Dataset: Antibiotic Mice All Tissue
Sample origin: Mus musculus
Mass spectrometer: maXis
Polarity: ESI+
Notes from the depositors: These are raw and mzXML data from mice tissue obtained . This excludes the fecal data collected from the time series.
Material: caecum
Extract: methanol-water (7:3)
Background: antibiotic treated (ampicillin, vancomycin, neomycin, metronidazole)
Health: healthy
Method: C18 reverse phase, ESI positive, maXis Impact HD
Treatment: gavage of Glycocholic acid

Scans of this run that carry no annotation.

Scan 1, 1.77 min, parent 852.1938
mz,intensity
204.0777,72
229.1541,520
230.1618,102
231.1711,999
232.1765,109
240.0961,108
340.0387,83
424.0112,83
622.0130,103
623.0485,72

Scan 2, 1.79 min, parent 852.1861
mz,intensity
86.0951,87
87.0262,59
229.1566,806
231.1712,999
232.1799,129
234.1207,52
366.1314,48
536.2280,46
622.0309,164
814.8090,49

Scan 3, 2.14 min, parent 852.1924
mz,intensity
121.0287,92
185.1615,77
204.0853,70
231.1688,999
232.1717,254
233.1414,121
274.0869,67
622.0178,524
623.0302,68
724.3277,60

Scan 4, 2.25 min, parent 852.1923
mz,intensity
86.0932,64
116.0712,39
204.0821,31
229.0669,31
229.1514,184
230.1589,44
231.1674,999
232.1716,103
622.0269,356
623.0197,77

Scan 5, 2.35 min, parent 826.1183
mz,intensity
144.0818,21
146.0601,28
188.0691,563
189.0722,71
204.0872,31
205.0971,233
206.0950,35
622.0294,999
623.0287,113
624.0280,26

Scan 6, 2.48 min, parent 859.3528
mz,intensity
163.0600,619
173.0936,188
204.0846,999
274.0921,210
274.1423,139
325.1148,151
366.1407,582
532.2639,153
704.3483,559
705.3412,161

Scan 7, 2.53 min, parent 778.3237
mz,intensity
145.0492,112
163.0609,391
168.0655,150
173.0937,293
204.0852,999
274.1409,169
366.1361,245
532.2555,163
704.3463,387
705.3491,148

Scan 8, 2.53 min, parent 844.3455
mz,intensity
163.0620,575
168.0633,160
173.0916,196
204.0876,999
295.1009,177
366.1420,499
528.1910,213
532.2674,183
704.3436,437
705.3539,163

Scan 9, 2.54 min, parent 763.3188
mz,intensity
145.0500,116
163.0601,283
173.0905,190
186.0767,110
204.0866,999
205.0953,108
366.1401,198
704.3423,250
760.4083,195
761.4238,141

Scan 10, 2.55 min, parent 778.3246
mz,intensity
145.0479,119
163.0607,430
168.0635,91
173.0924,251
186.0762,111
204.0863,999
366.1367,270
532.2599,122
704.3461,411
705.3446,133

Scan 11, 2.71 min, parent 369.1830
mz,intensity
106.0658,292
110.0712,210
145.0990,131
160.0447,150
162.0555,999
174.0584,216
175.0864,150
189.0678,220
190.0496,266
223.1552,131

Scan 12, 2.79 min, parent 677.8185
mz,intensity
136.0730,553
145.0504,122
334.0918,218
338.1421,172
348.1159,358
366.1295,999
390.2399,132
465.1901,141
675.3309,153
677.8236,563

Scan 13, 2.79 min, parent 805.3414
mz,intensity
129.1028,636
213.0843,179
226.1211,191
244.1297,299
355.1565,182
373.1696,160
374.1777,139
433.1734,384
434.1866,131
805.3438,999

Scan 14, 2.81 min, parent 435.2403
mz,intensity
140.0687,128
168.0638,137
185.0905,195
203.1020,999
211.1424,110
213.0890,122
231.0969,619
244.1663,358
325.1871,177
358.2022,135

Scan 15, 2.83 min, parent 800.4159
mz,intensity
101.0731,352
217.1175,390
297.1554,680
325.1841,499
396.2225,722
483.2592,448
548.2864,304
566.2900,564
584.3038,513
800.4203,999

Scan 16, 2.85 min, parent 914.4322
mz,intensity
229.1538,118
582.2296,175
599.2573,192
652.2371,187
668.2754,119
669.2626,359
670.2599,123
686.2870,454
687.2870,164
914.4349,999

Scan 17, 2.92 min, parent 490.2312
mz,intensity
140.0706,108
175.1190,106
185.0913,251
201.1230,134
203.1019,999
215.1399,122
231.0956,933
232.0989,123
272.1382,135
420.2026,148

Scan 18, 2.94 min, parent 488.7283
mz,intensity
120.0809,999
175.1198,152
177.1016,144
187.1074,318
191.1186,149
231.1005,131
255.1462,223
276.1356,250
343.2081,288
458.2379,161

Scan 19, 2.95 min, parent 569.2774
mz,intensity
160.0791,498
201.0899,598
205.1016,425
215.0824,360
215.1405,999
231.0996,334
257.1239,351
328.1989,366
356.1958,451
489.2663,437

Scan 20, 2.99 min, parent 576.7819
mz,intensity
120.0811,999
176.1060,622
186.0903,228
221.1266,917
231.1135,198
249.1217,656
333.1746,263
444.2102,234
461.2379,218
574.3275,391

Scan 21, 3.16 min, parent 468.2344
mz,intensity
136.0771,310
147.1112,303
183.1499,999
209.1384,267
211.1423,279
212.1005,761
227.1800,258
229.1541,301
237.1345,325
425.2143,440

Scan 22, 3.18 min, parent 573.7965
mz,intensity
129.1036,632
146.0628,669
147.1138,578
174.0564,568
226.1184,507
244.1287,425
257.1607,448
258.1432,999
275.1682,516
573.7973,480

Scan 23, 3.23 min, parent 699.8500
mz,intensity
129.1042,148
161.0885,36
213.0862,45
229.1542,999
230.1581,120
314.1357,48
318.1340,40
357.2466,36
581.3387,36
699.8423,129

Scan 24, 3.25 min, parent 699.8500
mz,intensity
129.1014,195
214.1237,42
215.1351,40
229.1190,43
229.1544,999
230.1590,114
244.0928,45
357.2492,97
697.3265,49
699.8453,209

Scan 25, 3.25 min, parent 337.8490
mz,intensity
110.0724,396
129.1014,500
165.0763,243
190.0578,248
229.1540,999
230.1575,160
235.0804,553
252.1073,453
253.0948,159
333.0842,171

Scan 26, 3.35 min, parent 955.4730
mz,intensity
215.1388,136
268.1649,121
474.1873,166
482.2963,436
483.3007,97
642.2750,165
741.3432,999
742.3507,349
743.3468,119
955.4720,413

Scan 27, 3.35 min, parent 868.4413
mz,intensity
169.0957,98
215.1387,165
268.1646,230
387.1492,169
482.2939,179
555.2421,132
626.3135,104
654.3104,999
655.3111,260
868.4471,310

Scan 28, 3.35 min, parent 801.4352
mz,intensity
203.1029,666
286.1751,307
357.2148,356
397.2088,529
415.2195,836
468.2469,282
486.2580,626
528.2985,575
599.3399,999
600.3471,279

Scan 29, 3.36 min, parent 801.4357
mz,intensity
203.1029,564
286.1741,362
344.1822,307
397.2091,496
415.2176,945
468.2462,307
486.2590,597
528.3040,606
581.3321,332
599.3396,999

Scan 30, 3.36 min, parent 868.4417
mz,intensity
215.1391,170
268.1664,189
339.2041,149
387.1528,123
482.2964,256
555.2435,146
626.3099,141
654.3127,999
655.3152,388
868.4442,387

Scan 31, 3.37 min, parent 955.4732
mz,intensity
173.1238,94
204.0842,105
215.1409,176
268.1662,160
474.1853,197
482.2961,309
723.3247,164
741.3453,999
742.3435,390
955.4727,464

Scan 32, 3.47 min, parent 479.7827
mz,intensity
86.0977,89
147.1130,100
185.1647,999
186.1673,109
213.1592,272
229.1175,84
300.1558,180
328.1866,91
333.2127,148
447.2552,156

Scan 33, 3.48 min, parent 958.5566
mz,intensity
301.1481,24
447.2485,54
512.3110,36
631.3815,29
656.3660,39
770.3971,37
771.3912,25
794.4498,25
956.4961,25
958.5565,999

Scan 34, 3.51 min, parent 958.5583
mz,intensity
177.0526,117
204.0694,105
208.0660,96
215.1397,122
320.1076,89
325.1856,76
444.2908,82
631.3269,83
755.4340,106
958.5562,999

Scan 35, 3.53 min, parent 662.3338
mz,intensity
159.0783,59
185.1330,57
201.0886,97
201.1244,66
229.1172,229
229.1539,999
230.1561,111
244.0894,67
316.1514,75
660.3419,68

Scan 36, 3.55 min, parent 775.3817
mz,intensity
186.1234,804
214.1184,999
215.1204,188
215.1411,163
243.1325,229
327.2072,566
420.2119,152
456.2448,375
511.2205,153
775.3842,194

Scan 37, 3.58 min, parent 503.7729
mz,intensity
120.0821,135
129.1059,81
136.0772,999
141.1042,74
143.1196,77
171.1123,163
193.0980,74
197.1289,124
212.1040,103
359.1756,95

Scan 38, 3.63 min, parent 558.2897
mz,intensity
159.0882,246
162.0549,845
190.0494,937
205.0952,264
208.0606,999
215.1456,206
244.0923,282
272.1696,187
329.1853,217
334.0920,336

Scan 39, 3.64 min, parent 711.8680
mz,intensity
185.1650,134
213.1597,99
229.1546,999
230.1575,120
328.1846,52
711.8655,44

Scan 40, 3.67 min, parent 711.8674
mz,intensity
185.1636,146
208.0609,31
213.1592,127
229.1548,999
230.1564,102
328.1867,51
711.8607,36

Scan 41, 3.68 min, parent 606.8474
mz,intensity
116.0716,244
120.0853,199
187.1410,239
215.1374,193
263.1427,999
293.1448,222
301.1833,233
319.1849,255
347.1818,640
555.2770,235

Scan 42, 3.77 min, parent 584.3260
mz,intensity
147.0450,242
169.0973,280
177.0538,592
183.1491,999
211.1463,812
265.1511,198
282.1803,557
367.2723,210
395.2638,198
479.2585,303

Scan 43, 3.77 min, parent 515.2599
mz,intensity
104.0533,210
120.0817,442
159.0923,274
187.1057,232
206.1006,187
239.1433,233
251.1224,999
252.1242,324
279.1143,278
446.2614,486

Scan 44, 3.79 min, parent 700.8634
mz,intensity
213.1198,73
217.0832,73
229.1568,999
230.1571,127
249.1636,87
277.1570,133
316.1885,147
358.1646,75
376.1902,186
571.2847,78

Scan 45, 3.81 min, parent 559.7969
mz,intensity
131.0823,999
147.1142,229
159.0770,998
215.1421,245
258.1517,271
274.1047,321
275.1715,369
357.1417,224
375.1548,214
445.2802,337

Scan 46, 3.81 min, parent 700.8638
mz,intensity
162.0577,114
213.1205,204
229.1167,174
229.1556,999
230.1604,153
249.1640,135
270.1461,172
277.1598,137
316.1870,187
376.1815,97

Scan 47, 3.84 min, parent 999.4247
mz,intensity
234.1449,999
387.1487,616
420.2268,999
545.2307,236
573.2340,933
574.2381,286
630.2512,762
793.3191,481
794.3271,288
999.4238,423

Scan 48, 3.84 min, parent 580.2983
mz,intensity
86.0977,617
201.1242,407
203.1393,811
227.1077,383
298.1394,919
316.1528,467
355.1596,999
385.1689,804
498.2573,417
557.2880,493

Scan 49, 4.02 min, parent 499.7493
mz,intensity
86.0981,68
136.0735,156
147.1130,81
201.1232,999
202.1243,131
217.0825,76
229.1188,122
278.1517,137
380.1463,167
493.2245,73

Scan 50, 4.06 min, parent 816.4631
mz,intensity
203.1400,552
207.0641,192
213.1258,173
243.1333,504
356.2161,325
464.2802,219
553.3311,999
554.3226,152
754.4485,148
816.4583,385

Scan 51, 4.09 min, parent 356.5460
mz,intensity
86.0975,156
110.0724,999
120.0774,155
126.0576,250
171.0750,175
175.1195,452
178.1345,270
187.1449,260
223.1526,384
251.1497,319

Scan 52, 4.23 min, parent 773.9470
mz,intensity
126.0224,43
462.2659,211
463.2702,74
480.2771,999
481.2792,314
482.2794,73
483.2775,34
498.2871,201
499.2921,65
516.2993,59

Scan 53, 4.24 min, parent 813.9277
mz,intensity
163.0639,69
462.2686,388
463.2704,133
480.2787,999
481.2805,448
482.2821,169
498.2875,506
499.2842,125
500.2997,71
516.2917,97

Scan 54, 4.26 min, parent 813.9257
mz,intensity
208.0577,89
293.2128,67
462.2722,381
463.2657,149
480.2794,999
481.2823,254
498.2921,607
499.2898,171
516.2970,132
596.2720,78

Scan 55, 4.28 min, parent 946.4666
mz,intensity
207.0603,123
215.1378,999
216.1419,76
315.2109,59
430.1196,58
478.2718,53
480.2747,132
481.2849,101
498.2899,106
738.2892,66

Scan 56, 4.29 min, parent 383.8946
mz,intensity
120.0604,74
120.0825,179
129.0987,78
147.0441,999
148.0460,162
171.1519,65
213.0821,72
218.1193,98
235.1400,291
236.1461,141

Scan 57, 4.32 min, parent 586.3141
mz,intensity
120.0818,225
145.0969,158
147.1153,192
171.1111,91
173.0898,227
185.1631,999
186.1690,143
213.1592,290
215.1411,171
347.2280,109

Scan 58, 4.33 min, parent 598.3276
mz,intensity
227.1388,110
311.1675,184
319.2434,100
337.2502,340
339.1609,131
462.2671,999
463.2673,249
464.2638,100
480.2747,251
481.2883,102

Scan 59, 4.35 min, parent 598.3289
mz,intensity
116.0742,197
126.0245,163
129.1040,189
325.1892,175
337.2541,328
374.2393,234
462.2661,999
463.2691,515
465.2638,192
480.2797,370

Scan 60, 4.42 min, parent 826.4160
mz,intensity
229.1544,999
283.1414,187
286.1780,471
311.1379,884
385.2463,346
442.1802,688
443.1885,214
541.2529,245
541.3060,177
598.2756,170

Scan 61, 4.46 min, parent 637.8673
mz,intensity
86.0980,87
199.1451,122
199.1783,410
227.1740,999
228.1779,107
326.2424,579
327.2445,125
397.3132,87
425.3104,271
588.3727,70

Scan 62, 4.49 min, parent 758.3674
mz,intensity
203.1021,999
204.1045,250
229.1523,88
233.1455,342
234.1588,124
259.0898,104
277.1164,109
446.2694,92
462.2663,98
480.2674,88

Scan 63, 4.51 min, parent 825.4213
mz,intensity
185.0909,41
203.1008,999
204.1055,129
244.0919,65
316.1819,115
417.2622,47
418.2830,53
437.2013,53
498.2955,41
825.4250,57

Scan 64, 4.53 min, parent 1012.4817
mz,intensity
462.2669,828
463.2682,451
480.2738,999
481.2761,221
498.2167,223
498.2863,792
516.3027,274
558.3021,180
792.4108,187
1012.4771,217

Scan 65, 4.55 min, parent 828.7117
mz,intensity
201.0850,99
229.1540,999
230.1570,107
254.1141,78
272.1241,93
274.1022,109
387.1487,135
392.2167,81
462.2656,85
573.2302,52

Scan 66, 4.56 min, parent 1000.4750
mz,intensity
229.1526,733
230.1555,120
392.2122,159
462.2644,999
463.2701,284
480.2738,662
481.2787,140
498.2845,440
499.2920,170
516.2983,202

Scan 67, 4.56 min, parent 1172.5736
mz,intensity
229.1557,999
392.2153,229
462.2650,306
463.2741,200
480.2764,342
498.2907,559
499.2990,217
516.2998,418
1031.5833,314
1032.6019,260

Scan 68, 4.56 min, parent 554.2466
mz,intensity
110.0666,80
159.1165,57
187.1478,54
208.0687,55
233.1600,56
275.1388,50
300.1126,49
462.2618,60
536.2529,52
554.2431,999

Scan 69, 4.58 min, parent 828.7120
mz,intensity
136.0736,66
201.0879,87
229.1530,999
230.1557,150
254.1128,150
272.1255,82
274.1020,76
387.1489,151
392.2172,74
462.2653,101

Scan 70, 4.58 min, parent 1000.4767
mz,intensity
229.1561,667
230.1576,154
337.2542,104
462.2675,999
463.2723,211
464.2693,166
480.2784,458
498.2895,384
499.2911,126
516.2994,173

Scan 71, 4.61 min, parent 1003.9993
mz,intensity
229.1531,299
374.2426,139
462.2650,295
480.2696,234
489.3040,999
490.3127,333
498.2975,215
516.3015,123
538.2725,150
1004.0084,136

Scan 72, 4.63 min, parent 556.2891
mz,intensity
129.1028,203
201.1226,999
202.1267,184
229.1204,225
260.2001,121
263.1393,140
267.1721,155
295.1666,232
380.1408,153
554.2492,276

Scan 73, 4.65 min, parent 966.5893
mz,intensity
215.1387,290
244.1649,999
245.1716,175
308.2179,238
326.2280,586
357.2487,269
513.3062,185
726.4111,338
839.4969,515
840.4900,289

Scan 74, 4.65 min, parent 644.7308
mz,intensity
86.0963,291
201.1230,436
212.1006,645
215.1360,277
244.1627,999
296.1968,324
357.2473,357
417.1622,273
470.3322,269
640.4384,498

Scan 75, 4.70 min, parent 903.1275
mz,intensity
207.0615,107
215.1373,81
226.1198,79
229.1545,999
230.1605,150
301.2083,68
343.1978,75
456.2794,258
615.2751,68
900.4868,64

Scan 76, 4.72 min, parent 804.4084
mz,intensity
186.0885,80
187.1087,164
215.1369,999
216.1396,210
249.1588,77
269.1660,100
369.2304,83
395.3025,90
456.2855,74
569.3832,97

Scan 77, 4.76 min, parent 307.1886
mz,intensity
93.0709,50
95.0879,80
108.0564,63
110.0756,51
123.0781,117
124.0913,51
147.0416,53
151.0757,999
152.0770,130
203.0813,64

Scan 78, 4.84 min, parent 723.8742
mz,intensity
86.0914,30
136.0735,36
217.1129,999
218.1168,114
226.0763,30
227.1760,33
231.0860,36
341.2121,121
454.2992,54
517.2044,32

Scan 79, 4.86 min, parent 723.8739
mz,intensity
136.0694,135
187.1442,81
201.1190,87
207.0604,86
208.0620,69
217.1144,999
218.1145,133
263.1359,77
341.2123,151
721.3684,105

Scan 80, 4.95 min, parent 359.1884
mz,intensity
93.0698,324
105.0728,157
120.0755,145
163.1505,144
184.2057,599
185.2106,270
200.1969,274
202.2157,999
203.2166,250
215.0836,142

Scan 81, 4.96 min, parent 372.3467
mz,intensity
135.1255,45
151.1104,93
184.2073,107
198.1819,113
200.1981,50
202.2141,176
216.1977,110
228.0499,91
237.1530,45
372.3471,999

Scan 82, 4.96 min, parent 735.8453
mz,intensity
130.0632,131
159.0893,290
173.1269,999
187.1494,73
201.1221,319
204.0822,94
215.1409,109
241.1465,69
284.1635,70
315.1620,79

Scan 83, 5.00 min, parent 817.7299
mz,intensity
136.0796,126
173.1264,999
201.1221,921
215.1357,222
316.1499,984
317.1538,180
451.2168,231
479.2148,495
480.2152,166
665.2913,190

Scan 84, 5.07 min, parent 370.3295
mz,intensity
120.0830,26
198.1874,42
200.1997,315
201.1989,28
214.1743,27
216.1959,250
217.1953,42
228.0453,175
229.0456,26
370.3319,999

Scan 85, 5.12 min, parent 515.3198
mz,intensity
86.0985,50
112.1133,295
113.1161,77
116.0733,51
120.0809,61
146.0974,226
229.1526,120
259.1805,999
260.1819,333
287.1783,133

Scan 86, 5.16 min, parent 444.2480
mz,intensity
122.0610,205
124.1155,59
138.0914,999
139.0912,105
140.0933,74
140.1098,83
179.1504,62
207.1487,315
208.1509,111
251.1735,328

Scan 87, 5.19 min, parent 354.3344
mz,intensity
87.0970,52
95.0879,87
110.0807,47
131.0793,43
154.1109,50
182.1924,47
198.1827,151
200.1990,754
203.0407,43
354.3354,999

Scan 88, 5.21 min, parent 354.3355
mz,intensity
85.0679,56
104.0619,54
135.0763,55
138.1075,56
152.1123,67
196.0770,60
200.1989,798
205.0924,54
297.0660,117
354.3362,999

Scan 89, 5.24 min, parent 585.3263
mz,intensity
116.0693,95
136.0767,116
216.1006,999
217.1010,173
228.1338,105
284.1633,127
297.1814,175
329.1887,732
330.1837,97
357.1757,250

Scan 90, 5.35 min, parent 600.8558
mz,intensity
141.0651,83
187.0673,121
244.0873,121
285.1194,117
286.1471,74
299.1376,999
300.1406,127
303.1329,141
329.1768,71
357.1777,139

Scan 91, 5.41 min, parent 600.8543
mz,intensity
143.1177,231
187.0701,661
242.1499,245
244.0903,999
278.1526,250
311.1693,253
329.1814,501
357.1769,338
428.2177,246
547.3296,414

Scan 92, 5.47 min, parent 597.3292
mz,intensity
187.0667,163
197.0797,999
198.0807,132
210.0915,216
211.0932,166
238.0834,516
244.0896,130
256.0953,256
311.1675,121
323.1740,189

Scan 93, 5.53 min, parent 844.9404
mz,intensity
219.1312,999
242.1509,120
329.1794,143
347.1917,419
460.2652,103
470.2443,167
491.2920,105
571.2969,102
688.3701,521
689.3722,260

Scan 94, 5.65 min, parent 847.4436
mz,intensity
189.1228,364
246.1424,809
317.1802,999
318.1830,235
343.1208,465
414.1624,859
415.1634,211
430.2686,302
527.2459,630
743.3311,244

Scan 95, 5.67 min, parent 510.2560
mz,intensity
110.0733,142
120.0787,117
138.0536,304
187.0377,231
251.1405,139
254.1146,262
255.1145,124
300.1192,402
413.2028,422
510.2537,999

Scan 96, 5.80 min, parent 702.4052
mz,intensity
110.0689,82
136.0735,134
229.1559,92
304.1431,73
329.1440,83
333.1777,999
334.1817,320
362.1767,77
446.2717,139
474.2667,125

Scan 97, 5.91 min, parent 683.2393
mz,intensity
129.1036,66
169.0651,69
191.0690,75
299.1375,999
300.1373,109
301.1480,84
397.1093,248
398.1084,55
540.0001,60
622.0399,170

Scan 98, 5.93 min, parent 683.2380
mz,intensity
119.0827,39
147.1147,49
155.0824,42
207.1188,52
244.0897,39
299.1380,999
300.1398,186
301.1397,40
397.1108,181
622.0258,41

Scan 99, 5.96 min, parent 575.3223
mz,intensity
172.1142,109
206.0958,136
229.1529,143
271.1799,999
272.1812,133
299.1726,225
319.1840,210
399.2461,319
400.2550,119
412.2624,93

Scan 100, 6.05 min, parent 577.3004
mz,intensity
141.0163,145
151.0751,999
175.0751,326
177.0892,206
191.1044,690
192.1098,138
205.1229,300
217.0842,413
247.0977,285
291.0825,211
